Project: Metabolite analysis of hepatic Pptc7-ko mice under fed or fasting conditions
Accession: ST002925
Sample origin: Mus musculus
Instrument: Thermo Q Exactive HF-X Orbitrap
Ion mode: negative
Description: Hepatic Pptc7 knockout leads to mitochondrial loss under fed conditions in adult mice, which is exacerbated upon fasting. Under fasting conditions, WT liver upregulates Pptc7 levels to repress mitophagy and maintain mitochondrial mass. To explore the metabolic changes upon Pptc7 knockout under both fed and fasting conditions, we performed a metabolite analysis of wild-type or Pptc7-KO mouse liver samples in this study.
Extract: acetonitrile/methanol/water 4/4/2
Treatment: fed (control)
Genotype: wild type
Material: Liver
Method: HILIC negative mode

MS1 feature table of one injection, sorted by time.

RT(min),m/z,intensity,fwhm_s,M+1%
16.94,173.107,4.9e5,4,-
16.95,140.908,7.2e5,4,-
16.95,155.128,6.9e5,4,-
16.97,115.039,4.8e5,69,-
17.02,364.889,1.6e6,419,-
17.02,140.985,1.1e6,26,-
17.02,155.124,8.4e5,3,-
17.02,154.965,7.8e5,18,-
17.02,172.915,6.3e5,16,-
17.02,211.931,4.8e5,66,-
17.12,84.950,1.2e6,5,-
17.12,91.029,1.1e6,81,-
17.15,449.846,1.1e6,288,-
17.19,120.037,7.8e5,26,-
17.22,84.950,1.2e6,6,-
17.22,173.000,5.3e5,17,-
17.26,136.935,4.8e5,3,-
17.29,154.966,7.8e5,39,-
17.30,227.101,1.4e6,7,13
17.30,76.969,9.6e5,16,-
17.30,319.063,7.8e5,7,-
17.30,112.985,5.6e5,182,-
17.31,136.935,5.3e5,20,-
17.32,87.008,4.8e5,59,-
17.33,241.086,8.7e5,6,-
17.34,154.876,1.3e6,6,-
17.34,172.810,9.4e5,6,-
17.34,140.907,6.0e5,7,-
17.34,232.694,5.1e5,5,-
17.34,173.103,5.1e5,10,-
17.36,155.128,6.1e5,4,-
17.39,196.902,5.4e5,360,-
17.49,154.964,7.0e5,16,-
17.53,101.023,1.2e6,9,-
17.60,76.969,8.2e5,5,-
17.60,173.000,5.2e5,13,-
17.64,95.979,1.2e6,66,-
17.64,172.917,5.7e5,16,-
17.65,84.950,1.3e6,49,-
17.65,173.102,7.8e5,6,-
17.65,136.935,5.1e5,5,-
17.67,88.039,1.0e6,153,-
17.69,155.124,1.0e6,4,-
17.69,141.123,5.2e5,6,-
17.70,76.969,8.9e5,12,-
17.74,91.029,1.1e6,31,-
17.76,136.990,2.4e6,82,-
17.81,140.985,1.1e6,4,-
17.81,154.965,7.5e5,16,-
17.81,172.914,5.5e5,17,-
17.82,96.969,9.9e5,235,-
17.83,74.024,5.6e5,93,-
17.85,450.843,8.0e5,250,-
17.89,76.969,9.1e5,7,-
17.91,155.036,7.6e5,32,-
17.92,173.107,4.8e5,4,-
17.93,155.038,6.5e5,10,-
17.94,172.998,5.8e5,7,-
17.98,99.006,5.2e5,4,-
18.01,173.000,5.2e5,10,-
18.02,120.037,7.7e5,5,-
18.02,96.976,7.1e5,397,-
18.03,76.969,8.6e5,9,-
18.04,154.966,7.5e5,21,-
18.05,313.898,1.0e6,371,-
18.05,155.128,6.5e5,12,-
18.05,173.107,5.1e5,14,-
18.07,140.985,1.2e6,6,-
18.07,172.917,5.8e5,26,-
18.10,120.037,8.7e5,38,-
18.10,76.969,8.4e5,8,-
18.12,233.978,2.5e6,495,-
18.12,101.023,1.4e6,44,-
18.12,173.000,5.5e5,8,-
18.18,154.967,7.4e5,10,-
18.21,172.810,1.5e6,2,-
18.21,155.124,1.2e6,2,-
18.21,140.908,1.0e6,3,-
18.21,173.102,9.2e5,2,-
18.21,141.123,6.0e5,2,-
18.22,154.876,1.9e6,2,-
18.22,232.694,7.6e5,2,-
18.24,76.969,1.0e6,28,-
18.26,155.128,7.0e5,4,-
18.27,172.915,5.4e5,8,-
18.35,95.979,1.2e6,52,-
18.36,547.863,9.7e5,333,-
18.39,154.967,7.2e5,11,-
18.41,172.998,5.5e5,30,-
18.53,140.985,1.1e6,11,-
18.53,154.965,7.4e5,9,-
18.53,172.916,5.5e5,18,-
18.58,136.990,2.3e6,31,-
18.59,172.810,1.3e6,5,-
18.59,173.107,5.5e5,6,-
18.60,115.039,5.3e5,235,-
18.68,140.985,1.2e6,6,-
18.68,88.987,1.1e6,95,-
18.68,154.966,7.5e5,11,-
18.68,172.916,5.3e5,14,-
